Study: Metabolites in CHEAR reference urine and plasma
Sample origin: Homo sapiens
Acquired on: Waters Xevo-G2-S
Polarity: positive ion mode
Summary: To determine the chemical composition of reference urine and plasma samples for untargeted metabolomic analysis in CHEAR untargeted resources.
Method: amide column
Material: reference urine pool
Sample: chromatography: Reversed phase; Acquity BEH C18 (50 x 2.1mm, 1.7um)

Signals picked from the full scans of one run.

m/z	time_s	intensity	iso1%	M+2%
318.976	440	6.5e2	-	-
416.892	440	5.1e2	-	-
316.999	440	4.9e2	-	-
303.024	440	4.8e2	-	-
556.852	440	4.6e2	-	-
290.022	440	4.4e2	-	-
539.843	440	3.5e2	-	-
252.063	441	1.2e3	-	-
436.919	441	1.1e3	-	-
171.044	441	1.0e3	-	-
204.014	441	4.3e2	-	-
222.028	441	3.8e2	-	-
579.871	441	3.4e2	-	-
489.849	441	3.2e2	-	-
156.075	441	3.1e2	-	-
203.995	442	1.0e3	-	-
489.889	442	6.1e2	-	-
224.982	442	5.9e2	-	-
507.898	442	4.4e2	-	-
115.062	442	2.9e2	-	-
278.960	443	8.6e2	-	-
368.934	443	8.2e2	-	-
436.911	443	6.3e2	-	-
438.917	443	5.0e2	-	-
435.911	443	4.2e2	-	-
609.822	443	3.5e2	-	-
114.069	444	8.8e2	-	-
358.964	444	6.7e2	-	-
387.940	444	5.5e2	-	-
458.932	444	4.2e2	-	-
522.855	444	3.8e2	-	-
471.864	444	3.7e2	-	-
141.007	444	3.4e2	-	-
103.958	445	5.8e2	-	-
329.926	445	4.8e2	-	-
468.878	445	3.9e2	-	-
487.877	445	3.6e2	-	-
111.011	446	1.1e3	-	-
184.996	446	4.8e2	-	-
309.910	446	4.3e2	-	-
316.979	448	1.2e3	-	-
169.988	448	1.1e3	-	-
627.186	448	9.8e2	-	-
416.904	448	8.5e2	-	-
556.274	448	5.8e2	-	-
128.018	448	4.8e2	-	-
420.935	448	4.4e2	-	-
170.990	448	4.0e2	-	-
627.204	449	1.4e3	-	-
420.900	449	7.9e2	-	-
359.883	449	6.7e2	-	-
370.942	449	6.1e2	-	-
138.994	449	5.9e2	-	-
140.997	449	3.5e2	-	-
540.832	449	3.3e2	-	-
236.953	450	1.4e3	-	-
95.048	450	1.3e3	-	-
172.954	450	1.2e3	-	-
95.040	450	1.1e3	-	-
193.931	450	1.1e3	-	-
257.933	450	9.3e2	-	-
321.927	450	7.9e2	-	-
154.513	450	6.6e2	-	-
241.017	450	6.3e2	-	-
302.917	450	5.9e2	-	-
221.993	450	5.3e2	-	-
325.090	450	5.2e2	-	-
256.943	450	4.8e2	-	-
401.890	450	4.8e2	-	-
360.959	450	4.7e2	-	-
314.109	450	4.6e2	-	-
289.984	450	3.0e2	-	-
112.018	451	1.3e3	-	-
189.049	451	1.2e3	-	-
278.950	451	8.7e2	-	-
183.989	451	8.5e2	-	-
256.937	451	6.0e2	-	-
103.954	451	5.9e2	-	-
358.995	451	4.7e2	-	-
327.933	451	4.6e2	-	-
204.980	451	3.3e2	-	-
332.953	451	2.3e2	-	-
184.984	452	1.5e3	-	-
415.046	452	9.4e2	-	-
468.864	452	4.9e2	-	-
308.914	452	4.5e2	-	-
239.969	452	4.0e2	-	-
129.015	453	9.9e2	-	-
302.928	453	6.9e2	-	-
327.916	453	4.8e2	-	-
452.886	453	3.7e2	-	-
316.894	453	3.5e2	-	-
358.973	454	1.1e3	-	-
169.992	454	7.6e2	-	-
131.531	454	7.4e2	-	-
307.892	454	7.2e2	-	-
400.895	454	7.0e2	-	-
241.005	454	6.0e2	-	-
99.010	454	4.5e2	-	-
109.027	454	4.4e2	-	-
354.891	454	3.9e2	-	-
236.944	455	1.2e3	-	-
89.505	455	1.0e3	-	-
180.990	455	9.9e2	-	-
452.852	455	6.8e2	-	-
160.966	456	1.2e3	-	-
274.051	456	7.0e2	-	-
142.961	456	5.8e2	-	-
623.762	456	4.1e2	-	-
174.947	456	3.2e2	-	-
110.519	457	1.3e3	-	-
154.990	457	1.1e3	-	-
448.860	457	5.7e2	-	-
360.964	457	5.7e2	-	-
172.957	458	1.6e3	-	-
382.891	458	4.2e2	-	-
500.844	458	3.3e2	-	-
89.507	459	1.1e3	-	-
417.038	459	8.3e2	-	-
484.801	459	7.1e2	-	-
287.875	459	5.9e2	-	-
484.825	459	5.4e2	-	-
139.964	459	5.0e2	-	-
154.996	459	4.8e2	-	-
111.520	459	3.8e2	-	-
111.539	459	3.6e2	-	-
239.940	460	1.2e3	-	-
146.980	460	1.2e3	-	-
119.522	460	1.1e3	-	-
484.813	460	8.4e2	-	-
184.978	460	8.0e2	-	-
138.998	460	7.2e2	-	-
415.059	460	6.9e2	-	-
186.981	460	6.1e2	-	-
427.863	460	5.8e2	-	-
279.099	460	5.6e2	-	-
235.947	460	3.4e2	-	-
156.080	460	2.4e2	-	-
339.862	461	8.4e2	-	-
138.987	461	6.6e2	-	-
236.962	461	5.8e2	-	-
185.962	461	5.5e2	-	-
339.856	462	1.2e3	-	-
98.512	462	1.1e3	-	-
236.948	462	1.0e3	-	-
415.032	462	8.0e2	-	-
131.531	462	6.0e2	-	-
386.855	462	5.6e2	-	-
443.787	462	4.6e2	-	-
201.981	463	1.2e3	-	-
386.836	463	9.6e2	-	-
415.052	463	8.9e2	-	-
109.022	463	7.2e2	-	-
405.845	463	5.7e2	-	-
239.935	464	1.4e3	-	-
180.994	464	8.8e2	-	-
112.024	464	5.2e2	-	-
347.854	464	4.6e2	-	-
364.901	464	4.1e2	-	-
854.614	464	3.1e2	-	-
114.066	465	1.2e3	-	-
185.001	465	7.8e2	-	-
110.526	465	6.7e2	-	-
139.960	465	5.8e2	-	-
182.951	465	5.7e2	-	-
174.955	465	4.6e2	-	-
423.800	465	3.0e2	-	-
151.950	466	1.4e3	-	-
153.948	466	1.1e3	-	-
360.979	466	9.5e2	-	-
115.018	466	9.2e2	-	-
318.901	466	7.7e2	-	-
297.879	466	5.7e2	-	-
500.797	466	3.4e2	-	-
247.930	467	9.5e2	-	-
244.936	467	6.4e2	-	-
194.973	468	1.1e3	-	-
209.986	468	9.2e2	-	-
116.017	468	8.9e2	-	-
242.950	468	8.0e2	-	-
104.954	468	7.5e2	-	-
103.957	468	7.2e2	-	-
291.895	468	7.1e2	-	-
131.535	468	5.4e2	-	-
193.941	468	4.2e2	-	-
571.751	468	3.2e2	-	-
279.910	469	1.2e3	-	-
372.901	469	1.0e3	-	-
114.061	469	8.6e2	-	-
139.982	469	7.6e2	-	-
177.976	469	5.8e2	-	-
181.987	469	4.4e2	-	-
192.974	470	1.2e3	-	-
119.525	470	1.0e3	-	-
115.014	470	7.7e2	-	-
146.987	470	5.3e2	-	-
249.928	470	5.3e2	-	-
427.828	470	4.5e2	-	-
184.945	470	4.1e2	-	-
112.013	470	3.3e2	-	-
275.924	471	1.3e3	-	-
556.275	471	8.6e2	-	-
331.878	471	7.7e2	-	-
290.022	471	5.0e2	-	-
500.835	471	4.1e2	-	-
217.438	471	4.1e2	-	-
411.833	471	3.7e2	-	-
260.003	472	9.2e2	-	-
91.029	472	6.6e2	-	-
281.903	472	6.1e2	-	-
459.806	472	5.9e2	-	-
500.823	472	5.8e2	-	-
184.005	472	5.7e2	-	-
220.969	472	5.5e2	-	-
201.992	473	1.6e3	-	-
149.478	473	1.3e3	-	-
121.038	473	9.8e2	-	-
484.841	473	6.3e2	-	-
375.846	473	6.3e2	-	-
620.741	473	5.7e2	-	-
588.775	473	5.4e2	-	-
432.885	473	5.4e2	-	-
171.007	473	5.3e2	-	-
537.794	473	4.9e2	-	-
443.833	473	4.7e2	-	-
385.909	473	4.6e2	-	-
157.463	473	4.5e2	-	-
511.819	473	4.2e2	-	-
130.510	473	4.2e2	-	-
391.853	474	1.4e3	-	-
146.981	474	1.1e3	-	-
275.940	474	8.6e2	-	-
97.991	474	7.8e2	-	-
484.856	474	5.8e2	-	-
132.051	474	5.7e2	-	-
443.849	474	4.8e2	-	-
417.047	474	4.5e2	-	-
158.003	474	4.5e2	-	-
129.977	474	4.5e2	-	-
294.926	474	4.3e2	-	-
373.901	474	4.0e2	-	-
370.859	474	3.5e2	-	-
323.887	475	1.4e3	-	-
400.897	475	1.1e3	-	-
90.526	475	8.2e2	-	-
123.048	475	6.1e2	-	-
316.947	475	4.3e2	-	-
391.838	475	3.7e2	-	-
214.917	476	1.6e3	-	-
169.992	476	1.4e3	-	-
252.077	476	1.2e3	-	-
452.871	476	8.5e2	-	-
177.980	476	6.6e2	-	-
456.860	476	4.5e2	-	-
274.950	477	9.2e2	-	-
452.851	477	8.1e2	-	-
291.912	477	7.4e2	-	-
266.888	477	7.1e2	-	-
158.484	477	6.3e2	-	-
331.870	477	5.7e2	-	-
348.951	477	5.6e2	-	-
452.885	477	4.6e2	-	-
375.872	477	4.4e2	-	-
620.771	477	4.3e2	-	-
563.770	477	4.0e2	-	-
84.961	477	3.6e2	-	-
358.980	478	1.4e3	-	-
193.928	478	9.0e2	-	-
171.986	478	8.5e2	-	-
292.943	478	8.1e2	-	-
123.052	478	6.8e2	-	-
401.874	478	6.8e2	-	-
348.918	478	6.4e2	-	-
253.951	478	6.0e2	-	-
349.889	478	4.7e2	-	-
149.471	478	4.5e2	-	-
415.044	479	1.1e3	-	-
112.039	479	4.6e2	-	-
121.045	479	3.8e2	-	-
171.995	480	4.6e2	-	-
556.297	487	2.4e2	-	-
557.282	490	1.2e2	-	-
578.245	493	8.1e1	-	-
297.624	495	7.5e1	-	-
556.258	499	3.2e2	-	-
556.293	499	2.3e2	-	-
556.312	506	1.4e2	-	-
556.283	508	3.2e2	49	-
556.270	516	4.4e2	-	-
557.293	518	9.5e1	-	-
557.308	523	8.5e1	-	-
1111.558	524	3.9e1	-	-
558.283	525	5.8e1	-	-
557.270	527	2.2e2	-	-
578.247	529	1.0e2	-	-
594.226	530	1.2e2	-	-
557.270	532	2.0e2	-	-
556.256	533	3.4e2	35	-
578.288	533	4.7e1	-	-
556.246	534	1.9e2	-	-
579.268	536	6.2e1	-	-
556.321	539	9.2e1	-	-
558.287	540	7.5e1	-	-
297.612	540	5.3e1	-	-
556.280	541	6.7e2	-	-
557.271	542	2.1e2	-	-
594.235	543	8.3e1	-	-
1111.573	544	5.6e1	-	-
578.268	545	1.5e2	-	-
557.303	546	2.7e2	-	-
557.256	546	8.0e1	-	-
556.306	547	3.2e2	-	-
579.258	549	1.0e2	-	-
557.275	551	1.6e2	-	-
578.257	551	1.2e2	-	-
556.253	553	3.0e2	-	-
556.322	557	1.1e2	-	-
558.282	557	8.6e1	-	-
556.284	560	6.3e2	-	-
556.277	563	5.0e2	-	-
579.272	563	4.2e1	-	-
556.302	565	2.1e2	-	-
578.270	569	3.7e1	-	-
556.232	571	7.9e1	-	-
578.229	575	3.7e1	-	-
556.284	579	3.7e2	-	-
1111.528	580	4.3e1	-	-
556.267	583	3.5e2	-	-
578.265	583	9.8e1	-	-
1112.583	589	2.4e1	-	-
